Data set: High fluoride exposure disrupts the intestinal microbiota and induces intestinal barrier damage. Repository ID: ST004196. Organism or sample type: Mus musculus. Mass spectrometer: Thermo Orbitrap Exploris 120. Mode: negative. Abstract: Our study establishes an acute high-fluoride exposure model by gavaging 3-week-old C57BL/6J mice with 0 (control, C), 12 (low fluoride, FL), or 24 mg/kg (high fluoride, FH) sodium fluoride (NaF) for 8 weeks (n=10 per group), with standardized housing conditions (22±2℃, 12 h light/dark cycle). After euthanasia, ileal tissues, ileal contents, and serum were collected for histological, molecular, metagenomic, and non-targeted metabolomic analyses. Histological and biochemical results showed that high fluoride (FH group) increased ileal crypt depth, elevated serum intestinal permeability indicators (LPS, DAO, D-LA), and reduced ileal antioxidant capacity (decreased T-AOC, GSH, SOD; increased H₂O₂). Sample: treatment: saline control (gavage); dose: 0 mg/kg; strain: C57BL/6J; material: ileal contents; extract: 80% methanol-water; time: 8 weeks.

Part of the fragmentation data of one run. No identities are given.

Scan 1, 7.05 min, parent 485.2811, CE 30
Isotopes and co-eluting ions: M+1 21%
big peaks [above 40% of base peak]: 485.2816
small peaks [below 10%]: 53.9212	100.9336	101.9340	116.9289	270.8617	359.2224

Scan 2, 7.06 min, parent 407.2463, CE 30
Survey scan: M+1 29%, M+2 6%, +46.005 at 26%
big peaks [above 40% of base peak]: 349.1681
mid-size peaks [10-40%]: 391.2149
small peaks [below 10%]: 175.1164	350.1693

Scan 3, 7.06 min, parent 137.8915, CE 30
big peaks [above 40% of base peak]: 137.8914
small peaks [below 10%]: 78.0067

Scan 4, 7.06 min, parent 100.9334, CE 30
big peaks [above 40% of base peak]: 100.9334
small peaks [below 10%]: 99.9256

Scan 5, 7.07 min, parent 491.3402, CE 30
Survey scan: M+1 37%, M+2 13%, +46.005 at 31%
big peaks [above 40% of base peak]: 435.2608
mid-size peaks [10-40%]: 434.2640
small peaks [below 10%]: 433.2625	436.2623

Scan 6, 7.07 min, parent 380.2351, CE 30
big peaks [above 40% of base peak]: 116.0714
mid-size peaks [10-40%]: 333.3159	334.2311	334.3177	336.3264
small peaks [below 10%]: 100.9337	116.9281	117.9288	225.2211	226.2250	333.2303	335.3308

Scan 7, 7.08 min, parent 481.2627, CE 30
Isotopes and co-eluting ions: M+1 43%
big peaks [above 40% of base peak]: 100.9333
mid-size peaks [10-40%]: 253.2168
small peaks [below 10%]: 96.9599	98.9389	101.9332	102.9317	116.9277	152.9957	283.2637	284.2672	435.2475	463.2392

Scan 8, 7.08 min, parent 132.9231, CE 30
big peaks [above 40% of base peak]: 115.9204	132.9229
mid-size peaks [10-40%]: 100.9334
small peaks [below 10%]: 116.9202

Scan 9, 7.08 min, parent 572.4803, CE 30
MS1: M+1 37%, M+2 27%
big peaks [above 40% of base peak]: 80.9653	101.9456	122.0879	139.8359	167.1809	272.2334	315.2704	384.9510	453.8684

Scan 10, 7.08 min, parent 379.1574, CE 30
big peaks [above 40% of base peak]: 333.2290	333.3146	379.1577
mid-size peaks [10-40%]: 99.9255	116.9283	275.1502
small peaks [below 10%]: 84.9385	100.9333	225.2226	317.1570	335.1664	343.1342	361.1465

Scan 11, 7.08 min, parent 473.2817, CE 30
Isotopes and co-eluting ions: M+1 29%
big peaks [above 40% of base peak]: 473.2814
small peaks [below 10%]: 106.0679	120.8994	154.8522

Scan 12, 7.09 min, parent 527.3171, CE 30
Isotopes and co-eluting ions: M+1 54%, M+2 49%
big peaks [above 40% of base peak]: 433.2615	437.6530
mid-size peaks [10-40%]: 467.6508	527.3215
small peaks [below 10%]: 100.9334	152.9956	407.6547	434.2624	437.2736

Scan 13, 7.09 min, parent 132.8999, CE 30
big peaks [above 40% of base peak]: 115.9205	132.9001
mid-size peaks [10-40%]: 100.9334
small peaks [below 10%]: 116.9200

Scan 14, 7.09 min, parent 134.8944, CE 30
big peaks [above 40% of base peak]: 134.8943
small peaks [below 10%]: 134.8675	134.9216

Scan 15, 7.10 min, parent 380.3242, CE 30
big peaks [above 40% of base peak]: 380.3223
mid-size peaks [10-40%]: 116.0715	334.2306
small peaks [below 10%]: 99.9256	100.9333	101.9337	116.9282	117.9283	289.9698	333.2245	333.3163	334.3174	334.9998	335.2276	335.3303	336.3266

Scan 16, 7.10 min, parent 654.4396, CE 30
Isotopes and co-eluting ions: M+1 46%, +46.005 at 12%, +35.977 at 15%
big peaks [above 40% of base peak]: 116.9282
small peaks [below 10%]: 99.9257	100.9334	114.9340	117.9285	152.9957	206.9147	235.9166	236.9258	267.2321	292.9524	294.9663	309.3164	354.3379	355.3205	398.3630	410.3620	547.1528	608.5605

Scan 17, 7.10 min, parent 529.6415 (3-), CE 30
big peaks [above 40% of base peak]: 439.6478	469.6454
mid-size peaks [10-40%]: 433.2634
small peaks [below 10%]: 165.7852	409.6529	427.6608	434.2667	435.2654	437.2531	439.5348	439.5690	469.5619	469.7271

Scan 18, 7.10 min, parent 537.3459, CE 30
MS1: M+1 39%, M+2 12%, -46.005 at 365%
big peaks [above 40% of base peak]: 435.2616
mid-size peaks [10-40%]: 80.9651	129.1275	152.9961	213.0951	217.0910	238.7262	255.2315	280.2626	281.0514	317.7002	333.8333	351.2534	434.2653	480.1468

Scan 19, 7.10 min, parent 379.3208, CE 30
big peaks [above 40% of base peak]: 379.3203
mid-size peaks [10-40%]: 333.2289	333.3145
small peaks [below 10%]: 84.9387	99.9256	100.9333	116.9284	225.2221	275.1509	317.1573	334.2300	335.1665	361.1464	361.3118

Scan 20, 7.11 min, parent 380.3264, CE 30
big peaks [above 40% of base peak]: 380.3230
mid-size peaks [10-40%]: 116.0714	334.2312	334.3178	335.3313
small peaks [below 10%]: 99.9256	110.1053	116.9282	117.9282	147.0064	203.0305	275.1521	276.1554	333.3149	336.1687	336.3266	362.3134

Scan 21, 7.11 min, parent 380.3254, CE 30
big peaks [above 40% of base peak]: 380.3232
mid-size peaks [10-40%]: 116.0717	334.2305	334.3180	335.3306
small peaks [below 10%]: 61.8887	99.9258	100.9334	101.9335	116.9284	117.9286	144.9243	149.1593	187.1451	215.7993	333.2290	333.3151	335.2285	336.3299

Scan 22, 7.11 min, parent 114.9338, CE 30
big peaks [above 40% of base peak]: 114.9338
small peaks [below 10%]: 41.9984	47.0025	51.9025	71.0136	97.9313	99.9256	105.1188

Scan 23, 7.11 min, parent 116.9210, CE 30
big peaks [above 40% of base peak]: 99.9256

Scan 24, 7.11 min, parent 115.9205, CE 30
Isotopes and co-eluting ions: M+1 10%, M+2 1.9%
big peaks [above 40% of base peak]: 115.9204
small peaks [below 10%]: 99.9256

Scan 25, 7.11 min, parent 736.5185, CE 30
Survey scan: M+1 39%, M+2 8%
big peaks [above 40% of base peak]: 736.5171
small peaks [below 10%]: 100.9330	116.9284	200.8587	277.2190	279.2322

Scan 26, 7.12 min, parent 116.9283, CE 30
big peaks [above 40% of base peak]: 116.9284
small peaks [below 10%]: 99.9256

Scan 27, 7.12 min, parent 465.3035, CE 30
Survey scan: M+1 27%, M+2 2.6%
big peaks [above 40% of base peak]: 465.3029
small peaks [below 10%]: 96.9600

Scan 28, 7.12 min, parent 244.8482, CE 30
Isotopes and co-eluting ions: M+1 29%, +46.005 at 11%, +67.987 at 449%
big peaks [above 40% of base peak]: 99.9256	200.8585
small peaks [below 10%]: 145.8628	180.9891	201.8587

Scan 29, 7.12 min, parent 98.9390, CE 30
big peaks [above 40% of base peak]: 98.9389
small peaks [below 10%]: 97.9310	98.9066

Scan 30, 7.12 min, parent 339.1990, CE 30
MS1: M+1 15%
big peaks [above 40% of base peak]: 339.1978
small peaks [below 10%]: 96.8965	163.1123	271.2256

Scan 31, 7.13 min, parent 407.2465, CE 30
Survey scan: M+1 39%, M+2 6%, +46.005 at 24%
big peaks [above 40% of base peak]: 349.1682
mid-size peaks [10-40%]: 391.2149
small peaks [below 10%]: 175.1164	350.1695

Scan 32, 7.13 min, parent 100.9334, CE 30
big peaks [above 40% of base peak]: 100.9334
small peaks [below 10%]: 99.9257

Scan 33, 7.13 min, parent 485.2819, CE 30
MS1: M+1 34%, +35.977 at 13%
big peaks [above 40% of base peak]: 485.2817
small peaks [below 10%]: 53.9212	78.0185	100.9334	101.9337	102.9318	381.0143	470.2600

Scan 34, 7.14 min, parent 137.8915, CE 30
big peaks [above 40% of base peak]: 137.8915
small peaks [below 10%]: 59.0749

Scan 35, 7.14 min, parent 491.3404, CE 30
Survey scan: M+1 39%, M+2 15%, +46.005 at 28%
big peaks [above 40% of base peak]: 433.2613
small peaks [below 10%]: 434.2638

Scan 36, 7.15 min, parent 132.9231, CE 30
big peaks [above 40% of base peak]: 115.9204	132.9229
mid-size peaks [10-40%]: 100.9334
small peaks [below 10%]: 116.9201

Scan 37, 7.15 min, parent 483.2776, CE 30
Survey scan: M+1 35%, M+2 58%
big peaks [above 40% of base peak]: 100.9334
mid-size peaks [10-40%]: 483.2755
small peaks [below 10%]: 86.9380	101.9336	102.9315	152.9955	255.2330	465.2617

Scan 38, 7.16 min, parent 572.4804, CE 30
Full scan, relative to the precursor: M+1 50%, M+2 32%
big peaks [above 40% of base peak]: 75.9560	80.9651	325.8606	524.7864

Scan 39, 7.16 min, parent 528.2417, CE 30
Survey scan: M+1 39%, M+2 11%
big peaks [above 40% of base peak]: 100.9334
mid-size peaks [10-40%]: 118.0662	246.9696	404.1897	437.6523	466.2405	510.2332	528.2386
small peaks [below 10%]: 91.0553	93.9388	101.9334	111.9495	116.9286	117.0343	139.9445	163.0396	174.9861	218.9747	245.9863	306.1928	376.1937	404.1255	425.6676	433.2637	434.2634	438.6546	482.2326	492.2199

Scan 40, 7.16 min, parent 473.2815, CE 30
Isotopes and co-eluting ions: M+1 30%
big peaks [above 40% of base peak]: 473.2815
small peaks [below 10%]: 256.2160	283.7084	405.2650	429.3375

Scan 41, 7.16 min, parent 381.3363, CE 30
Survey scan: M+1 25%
big peaks [above 40% of base peak]: 381.3359
mid-size peaks [10-40%]: 335.3312

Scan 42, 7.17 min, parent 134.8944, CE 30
big peaks [above 40% of base peak]: 134.8943
small peaks [below 10%]: 134.8673	134.9153	134.9217

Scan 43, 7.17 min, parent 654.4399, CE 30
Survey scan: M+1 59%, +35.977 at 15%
big peaks [above 40% of base peak]: 116.9283
small peaks [below 10%]: 99.9257	100.9335	114.9345	117.9285	236.9248	261.2238	267.2335	294.9681	309.3171	354.3415	355.3192	375.4080	398.3628	410.3647	608.5619	619.1846

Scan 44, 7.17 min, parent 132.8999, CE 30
big peaks [above 40% of base peak]: 115.9205	132.9001
mid-size peaks [10-40%]: 100.9334
small peaks [below 10%]: 116.9202

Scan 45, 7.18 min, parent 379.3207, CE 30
big peaks [above 40% of base peak]: 379.3206
mid-size peaks [10-40%]: 333.2284	333.3131
small peaks [below 10%]: 84.9386	92.0874	99.9256	100.9334	107.9547	116.0726	116.9284	225.2228	275.1498	317.1543	333.1767	334.2301	335.1670	375.1799

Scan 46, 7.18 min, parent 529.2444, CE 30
big peaks [above 40% of base peak]: 100.9334
mid-size peaks [10-40%]: 101.9336	118.0659	246.9673	247.9717	404.1878	405.1907	467.2419	529.2413
small peaks [below 10%]: 84.9386	86.9386	91.0553	92.0591	116.9285	119.0696	139.9446	163.0399	164.0433	174.9859	218.9746	377.1961	427.6600	433.2600	439.2863	466.2422	483.2389	493.2219	511.2341

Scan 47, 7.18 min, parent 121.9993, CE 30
big peaks [above 40% of base peak]: 41.9985	121.9994
small peaks [below 10%]: 61.9882	94.0297

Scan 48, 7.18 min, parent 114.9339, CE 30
big peaks [above 40% of base peak]: 114.9338
small peaks [below 10%]: 41.9984	45.0414	47.0024	71.0135	97.9314	99.9257

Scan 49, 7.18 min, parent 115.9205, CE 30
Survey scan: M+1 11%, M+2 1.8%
big peaks [above 40% of base peak]: 115.9204
small peaks [below 10%]: 99.9256

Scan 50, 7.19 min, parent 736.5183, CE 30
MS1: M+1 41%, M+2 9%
big peaks [above 40% of base peak]: 736.5170
small peaks [below 10%]: 100.9332	116.9284	200.8581	277.2163	279.2325	687.5439

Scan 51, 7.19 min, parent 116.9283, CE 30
big peaks [above 40% of base peak]: 116.9283
small peaks [below 10%]: 99.9256
